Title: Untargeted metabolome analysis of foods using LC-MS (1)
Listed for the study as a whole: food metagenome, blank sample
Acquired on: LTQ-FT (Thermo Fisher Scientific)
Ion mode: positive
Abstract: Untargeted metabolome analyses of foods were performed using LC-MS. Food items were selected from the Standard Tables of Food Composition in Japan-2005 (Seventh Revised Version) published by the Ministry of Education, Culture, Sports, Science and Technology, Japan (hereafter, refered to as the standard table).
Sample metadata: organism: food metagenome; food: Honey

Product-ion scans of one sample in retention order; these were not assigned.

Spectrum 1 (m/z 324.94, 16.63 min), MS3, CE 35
strong (>30%): 163.011 288.930
medium (5-30%): 96.906 223.309 253.256 257.555 258.207 270.963 306.786

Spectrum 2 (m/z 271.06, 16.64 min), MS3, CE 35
strong (>30%): 211.079 223.034 253.042
medium (5-30%): 81.171 109.108 127.070 165.056 183.180 184.991 193.198 204.839 207.203 209.235 217.176 224.959 227.047 235.085 243.071

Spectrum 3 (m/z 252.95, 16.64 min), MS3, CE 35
strong (>30%): 235.147
medium (5-30%): 124.947 126.905 137.249 153.072 179.207 181.153 189.051 193.137 208.278 208.994 211.016 223.164
weak (<5%): 109.010

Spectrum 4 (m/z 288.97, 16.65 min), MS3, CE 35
strong (>30%): 243.065 261.096 271.134
medium (5-30%): 111.082 126.953 144.970 156.970 175.232 186.763 195.037 199.052 203.010 211.236 225.154 241.041 253.075 259.139 260.129

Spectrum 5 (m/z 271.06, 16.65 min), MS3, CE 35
strong (>30%): 225.016 253.046
medium (5-30%): 98.875 132.837 175.087 193.170 207.296 213.190 241.096 243.187
weak (<5%): 160.861 164.978 235.238

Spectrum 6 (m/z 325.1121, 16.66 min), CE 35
strong (>30%): 288.804
medium (5-30%): 144.956 162.888 253.000 258.872 270.988 306.926
weak (<5%): 126.989 216.921 240.830 247.058

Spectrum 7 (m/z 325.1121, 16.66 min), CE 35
strong (>30%): 269.118 289.725
medium (5-30%): 144.836 145.900 254.026 259.801 268.281 270.244 271.947 298.060 307.955
weak (<5%): 110.012 163.044 216.915 241.120 259.196 273.232 280.291

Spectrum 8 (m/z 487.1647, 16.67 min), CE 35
strong (>30%): 325.012
medium (5-30%): 270.954 288.931 307.049 451.086
weak (<5%): 397.265 469.106

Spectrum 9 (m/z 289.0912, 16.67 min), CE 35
strong (>30%): 127.011 253.091 271.033
medium (5-30%): 144.941 163.044 198.944 211.086 223.044 225.048 229.115 242.992
weak (<5%): 108.993 116.897 192.937 208.059 217.004 235.058 241.096

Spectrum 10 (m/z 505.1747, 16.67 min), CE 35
strong (>30%): 289.175 325.134 342.931 486.481 487.182
medium (5-30%): 294.736 307.093 361.001 378.782 415.207 445.238 450.652 468.379 469.798 485.595 488.162 495.597
weak (<5%): 228.889

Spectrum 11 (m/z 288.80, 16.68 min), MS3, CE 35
strong (>30%): 252.868 270.988
medium (5-30%): 126.994 154.837 169.233 181.050 186.951 193.060 203.199 206.899 223.214 225.250 229.082 242.830
weak (<5%): 161.163 188.810 216.701 245.127

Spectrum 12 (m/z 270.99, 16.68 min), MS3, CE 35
strong (>30%): 234.889 241.137 253.084
medium (5-30%): 96.841 99.022 110.872 126.890 140.998 145.053 163.101 164.882 180.958 193.003 195.162 211.123 222.901 235.554 243.224

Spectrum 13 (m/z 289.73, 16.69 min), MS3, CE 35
strong (>30%): 115.995 146.101 158.050 203.063
medium (5-30%): 241.901

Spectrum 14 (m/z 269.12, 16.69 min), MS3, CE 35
strong (>30%): 213.088
medium (5-30%): 104.640 152.603 211.897 253.324

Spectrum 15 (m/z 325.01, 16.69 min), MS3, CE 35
strong (>30%): 288.826
medium (5-30%): 145.106 234.194 234.884 246.889 253.171 270.784 307.207

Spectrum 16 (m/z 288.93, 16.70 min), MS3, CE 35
strong (>30%): 145.102 271.280

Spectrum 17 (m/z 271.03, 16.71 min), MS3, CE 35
strong (>30%): 193.073 211.020 225.041 253.068
medium (5-30%): 94.688 96.920 127.001 143.124 151.005 155.005 177.083 180.774 199.014 205.200 228.963 235.054 240.991 243.058

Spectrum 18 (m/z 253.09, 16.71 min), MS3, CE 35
strong (>30%): 235.052
medium (5-30%): 81.011 94.989 109.150 125.067 127.089 149.049 153.013 165.038 173.139 179.286 181.040 184.923 189.096 192.816 194.882 207.101 208.949

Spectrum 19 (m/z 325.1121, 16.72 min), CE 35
strong (>30%): 288.887
medium (5-30%): 144.878 162.801 253.028 258.938 270.970 306.989
weak (<5%): 126.908 216.828 223.043 247.119 258.248

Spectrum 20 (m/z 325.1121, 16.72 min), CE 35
strong (>30%): 289.866
medium (5-30%): 254.054 260.017 269.213 272.050 307.985
weak (<5%): 144.840 162.812 163.952 217.898 230.028 241.927 258.983 268.116

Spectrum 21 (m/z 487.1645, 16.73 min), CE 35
strong (>30%): 325.141
medium (5-30%): 288.806 451.150 468.969
weak (<5%): 144.939 163.010 222.912 252.878 270.857 306.978 433.104

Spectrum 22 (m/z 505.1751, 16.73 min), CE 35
strong (>30%): 486.781 487.441
medium (5-30%): 198.950 324.931 325.904 329.145 343.134 403.274 429.358 434.090 445.439 451.124 461.378 468.283 469.091 475.258 477.057 488.205

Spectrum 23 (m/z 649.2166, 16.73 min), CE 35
strong (>30%): 324.965
medium (5-30%): 223.066 271.140 288.901 631.382
weak (<5%): 225.224

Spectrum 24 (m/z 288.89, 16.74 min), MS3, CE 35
strong (>30%): 253.067 271.036
medium (5-30%): 114.960 126.944 136.811 145.106 155.139 162.950 170.693 192.988 194.936 198.886 211.095 224.932 229.144 233.075 243.052 261.030

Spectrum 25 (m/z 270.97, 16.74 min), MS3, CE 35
strong (>30%): 126.920 193.107 234.993 241.121 253.077
medium (5-30%): 108.980 132.853 144.969 151.008 162.977 177.203 181.160 187.165 204.907 207.186 210.764 217.154 225.180

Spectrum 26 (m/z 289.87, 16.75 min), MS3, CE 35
strong (>30%): 128.128 173.926 198.555 199.937 253.998 259.959 272.045
medium (5-30%): 110.716 123.147 184.982 187.912

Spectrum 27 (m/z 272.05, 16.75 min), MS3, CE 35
strong (>30%): 122.946 128.017 139.333 145.304 194.071 235.914 242.204 254.143
medium (5-30%): 126.951 138.015 162.083 165.246 214.227 241.132

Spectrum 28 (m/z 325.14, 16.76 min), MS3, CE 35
strong (>30%): 288.936
medium (5-30%): 127.027 144.687 162.753 191.074 192.241 252.907 258.575 307.018
weak (<5%): 201.095 259.191

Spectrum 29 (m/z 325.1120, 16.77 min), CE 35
strong (>30%): 288.917
medium (5-30%): 144.920 162.907 253.123 258.964 270.968 288.220 307.113
weak (<5%): 127.012 216.926 247.019 258.283

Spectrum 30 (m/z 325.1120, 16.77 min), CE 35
strong (>30%): 272.062 290.060
medium (5-30%): 144.847 162.868 163.962 254.046 260.145 268.234 269.237 308.191
weak (<5%): 127.920 146.039 200.119 223.861 241.896 248.009
